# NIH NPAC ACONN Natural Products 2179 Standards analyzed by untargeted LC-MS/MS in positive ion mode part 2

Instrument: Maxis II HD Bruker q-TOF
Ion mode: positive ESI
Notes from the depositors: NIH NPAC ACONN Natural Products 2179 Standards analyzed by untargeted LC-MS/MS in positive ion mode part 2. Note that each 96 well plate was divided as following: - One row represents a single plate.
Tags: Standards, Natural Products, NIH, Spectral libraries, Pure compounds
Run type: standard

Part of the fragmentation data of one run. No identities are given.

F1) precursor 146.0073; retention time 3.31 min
#Mass;Rel. Int.
72.9401;9
73.9368;9
77.9779;10
86.0017;12
86.9777;14
86.9955;37
88.9626;7
90.9486;25
95.0082;100
95.9974;32
98.8708;8
100.9488;13
102.9517;5
104.0138;34
105.9561;9
106.9775;7
108.9605;8
116.0055;32
116.0547;9
116.1433;6
116.9060;17
118.9657;7
124.9332;10
125.0104;12
133.9121;8
134.9181;20

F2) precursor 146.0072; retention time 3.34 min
#Mass;Rel. Int.
70.9516;8
72.9385;13
77.9840;15
86.0029;38
86.9922;24
88.9686;9
95.0099;100
96.0000;46
101.9141;7
104.0102;59
108.9597;13
108.9789;13
116.8596;13
117.9660;10
120.9651;17
125.0125;13
126.9683;18
134.9192;10
134.9551;6

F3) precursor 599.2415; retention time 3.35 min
#Mass;Rel. Int.
162.0660;3
163.0265;2
163.0419;3
178.0634;4
190.0629;13
191.0333;2
191.0742;3
193.0861;9
206.0605;6
217.0805;2
221.0818;48
222.0848;4
238.0879;4
286.1117;3
290.1356;3
292.1525;3
298.1110;4
300.1059;2
301.1336;52
302.1384;22
303.1446;13
304.1544;2
315.1126;3
317.1384;2
330.1392;2
331.1443;7
332.1195;4
345.1384;2
347.1098;2
350.1622;3
361.1536;31
362.1607;12
363.1231;2
363.1691;5
567.2091;3
599.2432;100

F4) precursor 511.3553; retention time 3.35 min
#Mass;Rel. Int.
98.0976;2
105.0137;3
115.0410;2
116.0686;2
117.0546;2
128.0763;4
138.1354;5
152.1456;2
156.1028;6
159.0123;2
159.0582;2
160.0755;11
170.9749;2
182.1162;8
186.0844;2
189.0783;3
190.0641;2
198.1497;6
214.0798;2
240.1649;4
271.0772;2
292.1794;2
303.0254;2
311.2076;4
318.0841;2
327.2062;2
328.9932;2
339.2052;12
340.2159;2
371.2355;3
375.8831;2
377.0994;3
399.2299;12
417.1768;2
451.2016;3
511.3551;100

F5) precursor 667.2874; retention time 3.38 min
#Mass;Rel. Int.
150.0550;3
160.0772;3
162.0679;4
178.0870;11
190.0633;12
192.1027;3
193.0865;9
206.0577;4
221.0817;100
222.0848;10
224.1275;2
236.1293;9
401.2082;3
429.2030;2
462.2129;6
474.2133;25
475.2155;5
639.2943;37
640.2961;10
667.2911;29

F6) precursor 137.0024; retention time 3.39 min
#Mass;Rel. Int.
70.9793;5
74.9756;3
77.0748;4
77.9874;13
78.0159;4
78.9932;4
86.0038;28
86.9923;45
87.9950;6
90.0016;5
93.0453;3
95.0095;100
95.0814;4
95.9989;60
97.0004;5
102.9536;3
104.0149;50
106.9997;3
108.0118;3
113.0182;2
114.1373;4
116.0082;11
124.0045;4
125.0145;10

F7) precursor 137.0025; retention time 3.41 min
#Mass;Rel. Int.
76.9975;11
77.9878;23
78.0073;5
78.9733;3
78.9918;4
83.0187;5
86.0001;20
86.9922;58
87.9289;5
88.0192;3
89.9987;10
95.0091;100
95.0987;5
95.1191;4
95.9982;41
97.0027;5
101.9978;3
102.9525;10
104.0151;38
104.9490;4
105.0051;4
108.0128;4
109.9867;3
111.9177;4
116.0055;25
116.0754;3
116.9933;4
118.9915;4
125.0113;11

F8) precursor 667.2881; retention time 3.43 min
#Mass;Rel. Int.
150.0563;3
160.0768;4
162.0663;5
178.0613;4
178.0876;12
190.0630;15
191.0359;4
191.0691;4
192.1040;5
193.0876;13
204.1028;3
206.0576;7
221.0818;100
222.0849;13
224.1284;2
236.1292;8
254.1404;3
462.2162;6
474.2152;23
475.2162;5
623.2605;2
639.2950;31
640.2967;9
641.3051;2
667.2911;23

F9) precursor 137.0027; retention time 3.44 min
#Mass;Rel. Int.
69.9838;4
70.9752;7
76.9975;5
77.9868;34
79.0173;3
79.9447;2
85.9095;3
86.0014;30
86.9584;5
86.9910;85
87.9203;4
87.9950;12
88.8863;5
95.0082;100
95.0849;4
95.9654;5
95.9990;79
102.9485;3
104.0159;42
107.9934;13
116.0064;14
118.9931;3
120.9859;6
125.0116;10

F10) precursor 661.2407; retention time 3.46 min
#Mass;Rel. Int.
161.0600;3
162.0696;7
163.0400;4
175.0409;2
176.0501;2
178.0634;8
190.0631;21
191.0347;4
191.0658;5
193.0877;18
206.0582;10
221.0395;2
221.0820;100
222.0843;12
629.2150;2

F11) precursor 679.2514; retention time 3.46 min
#Mass;Rel. Int.
162.0687;4
178.0631;5
189.0563;3
190.0628;19
191.0355;3
191.0658;2
193.0871;13
206.0584;7
221.0815;100
222.0851;11
229.0980;2
409.1412;4
441.1691;5
443.1810;4
629.2126;2

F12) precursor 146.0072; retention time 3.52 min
#Mass;Rel. Int.
71.9201;7
72.9341;16
86.0023;26
86.9930;19
87.9925;9
89.9417;9
91.9448;7
95.0081;100
95.0938;8
96.0001;9
102.9508;8
103.9688;3
104.0156;20
116.0069;38
116.9110;5
125.0092;8
134.9190;5
135.9183;4
136.9108;4
